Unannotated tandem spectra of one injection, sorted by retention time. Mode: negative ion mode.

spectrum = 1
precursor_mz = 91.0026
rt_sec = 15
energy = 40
1) 80.581	100
END

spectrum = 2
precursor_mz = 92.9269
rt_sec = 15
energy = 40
1) 51.112	17
2) 55.787	16
3) 63.168	15
4) 67.770	18
5) 92.927	100
END

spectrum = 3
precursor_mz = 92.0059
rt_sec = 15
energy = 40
1) 52.052	100
2) 56.052	98
3) 58.067	99
4) 61.043	99
5) 75.885	98
6) 84.995	90
END

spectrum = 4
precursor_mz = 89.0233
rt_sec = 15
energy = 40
1) 58.122	1
2) 71.013	2
3) 87.008	1
4) 89.023	100
END

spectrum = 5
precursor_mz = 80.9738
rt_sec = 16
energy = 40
1) 52.754	100
END

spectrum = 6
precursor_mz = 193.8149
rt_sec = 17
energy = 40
1) 158.846	10
2) 160.841	100
3) 193.815	4
END

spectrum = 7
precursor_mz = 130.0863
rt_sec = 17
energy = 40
1) 102.987	37
2) 130.086	100
END

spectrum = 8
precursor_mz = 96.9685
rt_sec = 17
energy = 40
1) 78.958	100
2) 79.956	41
END

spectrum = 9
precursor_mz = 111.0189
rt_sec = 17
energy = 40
1) 111.019	100
END

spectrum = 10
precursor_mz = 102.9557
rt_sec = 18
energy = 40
1) 52.863	100
END

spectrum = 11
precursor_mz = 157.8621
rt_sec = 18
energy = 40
1) 61.987	3
2) 70.998	11
3) 86.993	19
4) 100.933	3
5) 102.988	33
6) 103.989	3
7) 114.988	17
8) 115.920	3
9) 122.894	3
10) 125.873	9
11) 127.869	4
12) 130.983	100
13) 131.984	7
14) 141.867	3
15) 157.862	15
END

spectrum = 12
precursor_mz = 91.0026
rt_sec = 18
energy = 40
1) 61.316	100
END

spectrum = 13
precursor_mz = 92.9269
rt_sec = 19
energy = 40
1) 54.893	13
2) 56.276	13
3) 56.607	13
4) 92.927	100
END

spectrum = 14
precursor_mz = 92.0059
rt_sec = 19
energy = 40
1) 54.360	95
2) 85.200	100
END

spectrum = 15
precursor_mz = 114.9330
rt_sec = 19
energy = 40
1) 97.930	8
2) 99.925	100
3) 114.933	32
END

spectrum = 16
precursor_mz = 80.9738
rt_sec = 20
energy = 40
1) 53.098	100
END

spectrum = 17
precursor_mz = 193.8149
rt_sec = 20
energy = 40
1) 158.846	10
2) 160.841	100
3) 193.815	4
END

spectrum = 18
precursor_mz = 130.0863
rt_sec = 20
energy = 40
1) 98.474	13
2) 102.987	44
3) 130.086	100
END

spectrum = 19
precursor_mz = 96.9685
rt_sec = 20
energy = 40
1) 78.958	100
2) 79.956	33
END

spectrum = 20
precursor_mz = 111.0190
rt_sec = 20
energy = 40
1) 54.691	16
2) 80.088	20
3) 89.248	18
4) 111.020	100
END

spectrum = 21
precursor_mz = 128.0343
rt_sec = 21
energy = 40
1) 62.135	18
2) 80.649	16
3) 102.835	17
4) 128.035	100
END

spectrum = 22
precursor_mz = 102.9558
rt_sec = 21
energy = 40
1) 52.977	86
2) 66.791	100
3) 93.048	83
END

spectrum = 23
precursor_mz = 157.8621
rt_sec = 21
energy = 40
1) 61.987	4
2) 70.998	11
3) 86.993	22
4) 100.932	2
5) 102.988	31
6) 114.987	20
7) 115.918	3
8) 122.892	3
9) 125.872	12
10) 127.868	5
11) 130.983	100
12) 131.984	7
13) 141.868	2
14) 157.862	12
END

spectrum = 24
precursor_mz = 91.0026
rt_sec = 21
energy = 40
1) 59.273	100
END

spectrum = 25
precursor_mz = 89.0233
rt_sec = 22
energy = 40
1) 71.013	3
2) 87.008	3
3) 89.023	100
END

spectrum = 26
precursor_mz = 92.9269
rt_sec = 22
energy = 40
1) 55.456	18
2) 58.520	18
3) 76.789	16
4) 92.927	100
END

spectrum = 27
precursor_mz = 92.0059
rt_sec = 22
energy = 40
1) 53.944	100
2) 64.807	90
3) 69.377	73
END

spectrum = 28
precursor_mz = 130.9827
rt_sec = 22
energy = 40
1) 51.422	23
2) 52.801	24
3) 67.776	30
4) 102.987	100
5) 115.919	78
END

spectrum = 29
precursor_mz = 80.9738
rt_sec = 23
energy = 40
1) 71.677	100
2) 73.930	86
END

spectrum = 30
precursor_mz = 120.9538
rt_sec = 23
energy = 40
1) 92.959	100
2) 94.028	36
3) 94.955	45
END

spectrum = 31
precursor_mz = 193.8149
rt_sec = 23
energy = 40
1) 158.846	11
2) 160.841	100
3) 193.815	4
END

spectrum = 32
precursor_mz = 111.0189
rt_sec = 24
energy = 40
1) 84.387	17
2) 111.019	100
END

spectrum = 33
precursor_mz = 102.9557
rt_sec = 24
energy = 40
1) 57.033	41
2) 74.992	100
3) 92.957	43
END

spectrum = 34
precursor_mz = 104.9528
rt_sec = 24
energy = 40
1) 76.726	94
2) 80.149	86
3) 87.924	100
END

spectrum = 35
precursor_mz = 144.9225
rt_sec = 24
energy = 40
1) 72.731	30
2) 112.570	31
3) 115.919	100
END

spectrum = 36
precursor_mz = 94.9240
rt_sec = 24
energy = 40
1) 78.958	100
2) 79.956	22
3) 94.924	28
END

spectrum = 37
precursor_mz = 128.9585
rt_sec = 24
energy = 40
1) 61.987	53
2) 86.992	13
3) 88.039	7
4) 102.988	100
END

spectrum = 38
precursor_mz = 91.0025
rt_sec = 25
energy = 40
1) 59.010	86
2) 62.921	85
3) 75.047	84
4) 80.104	100
5) 80.966	78
6) 81.875	93
END

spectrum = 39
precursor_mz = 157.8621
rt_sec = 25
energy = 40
1) 70.998	11
2) 86.993	19
3) 102.988	31
4) 114.988	19
5) 130.983	100
6) 131.984	7
END

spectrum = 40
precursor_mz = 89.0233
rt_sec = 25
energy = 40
1) 71.013	2
2) 87.008	2
3) 89.023	100
END

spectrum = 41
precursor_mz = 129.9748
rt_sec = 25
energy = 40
1) 61.987	26
2) 86.993	13
3) 102.988	100
4) 103.988	12
END

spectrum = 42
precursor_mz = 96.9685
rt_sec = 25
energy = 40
1) 78.958	100
2) 96.969	16
END

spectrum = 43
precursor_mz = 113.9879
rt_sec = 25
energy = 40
1) 86.994	47
2) 97.930	48
3) 99.925	88
4) 102.987	100
END

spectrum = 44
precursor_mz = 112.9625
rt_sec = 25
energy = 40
1) 80.001	14
2) 84.990	100
3) 102.988	46
END

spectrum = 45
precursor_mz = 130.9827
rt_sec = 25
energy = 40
1) 96.969	17
2) 102.988	100
3) 103.988	16
4) 104.985	15
5) 115.919	20
END

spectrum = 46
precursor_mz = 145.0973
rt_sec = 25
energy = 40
1) 78.958	6
2) 96.999	3
3) 145.097	100
END

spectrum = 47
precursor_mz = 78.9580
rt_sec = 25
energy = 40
1) 78.936	1
2) 78.958	100
3) 78.979	1
END

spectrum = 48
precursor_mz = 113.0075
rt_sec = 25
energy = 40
1) 84.990	100
END

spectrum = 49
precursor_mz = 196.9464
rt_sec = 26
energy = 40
1) 78.958	100
2) 80.068	3
3) 96.969	17
4) 112.984	16
5) 113.034	4
6) 114.018	4
7) 130.083	3
8) 131.046	10
9) 131.081	23
10) 140.012	3
11) 161.797	3
12) 174.868	3
END

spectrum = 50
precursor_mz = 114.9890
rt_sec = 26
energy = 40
1) 56.236	13
2) 64.236	12
3) 99.925	100
4) 102.987	19
END

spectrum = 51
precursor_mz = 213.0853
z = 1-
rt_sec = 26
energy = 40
1) 78.958	8
2) 92.927	8
3) 94.925	6
4) 140.011	3
5) 145.097	100
6) 145.139	2
7) 146.100	7
8) 154.061	3
9) 154.915	2
10) 213.085	5
END

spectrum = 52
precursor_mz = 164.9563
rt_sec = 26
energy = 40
1) 78.958	37
2) 96.969	100
3) 96.991	2
END

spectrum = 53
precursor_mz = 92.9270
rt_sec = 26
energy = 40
1) 51.551	1
2) 92.927	100
END

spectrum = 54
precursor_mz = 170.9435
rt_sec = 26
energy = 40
1) 72.008	9
2) 74.024	11
3) 78.958	52
4) 96.968	100
5) 102.956	55
6) 104.034	81
7) 104.952	13
END

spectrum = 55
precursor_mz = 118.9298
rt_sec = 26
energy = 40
1) 61.987	100
2) 66.108	41
3) 68.256	41
4) 85.856	45
5) 101.677	40
END

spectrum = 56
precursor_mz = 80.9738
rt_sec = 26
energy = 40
1) 80.915	9
2) 80.962	100
END

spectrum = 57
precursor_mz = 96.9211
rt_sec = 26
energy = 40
1) 78.958	100
END

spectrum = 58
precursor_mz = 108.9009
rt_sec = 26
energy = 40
1) 57.895	13
2) 70.357	11
3) 78.958	12
4) 108.901	100
END

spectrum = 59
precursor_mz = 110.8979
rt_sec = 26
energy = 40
1) 84.990	20
2) 110.898	100
END

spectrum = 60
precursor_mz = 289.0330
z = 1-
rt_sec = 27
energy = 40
1) 78.958	41
2) 92.927	24
3) 94.924	60
4) 96.921	9
5) 96.968	100
6) 102.955	4
7) 136.917	2
8) 138.979	6
9) 152.882	3
10) 154.929	8
11) 168.990	2
12) 176.908	3
13) 198.999	12
14) 220.870	3
15) 244.897	2
16) 289.033	24
END

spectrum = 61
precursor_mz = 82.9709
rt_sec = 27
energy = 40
1) 70.218	100
END

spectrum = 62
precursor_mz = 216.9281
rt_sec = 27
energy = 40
1) 78.958	90
2) 92.927	29
3) 96.921	8
4) 96.969	100
5) 148.949	4
6) 168.042	37
7) 198.917	16
END

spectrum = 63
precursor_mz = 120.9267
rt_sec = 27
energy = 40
1) 66.069	37
2) 78.958	100
3) 89.063	32
4) 94.028	52
END

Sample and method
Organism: Homo sapiens
Acquired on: Thermo Q Exactive HF-X Orbitrap
Preparation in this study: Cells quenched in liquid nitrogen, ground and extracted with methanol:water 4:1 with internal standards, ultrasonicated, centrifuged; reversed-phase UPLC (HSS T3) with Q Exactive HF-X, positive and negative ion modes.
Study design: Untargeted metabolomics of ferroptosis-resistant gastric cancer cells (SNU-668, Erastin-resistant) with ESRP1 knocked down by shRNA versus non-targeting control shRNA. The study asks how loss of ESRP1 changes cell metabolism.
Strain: SNU-668 Erastin-resistant
Material: gastric cancer cells
Method: negative ion mode
Genotype: non-targeting control shRNA
Study: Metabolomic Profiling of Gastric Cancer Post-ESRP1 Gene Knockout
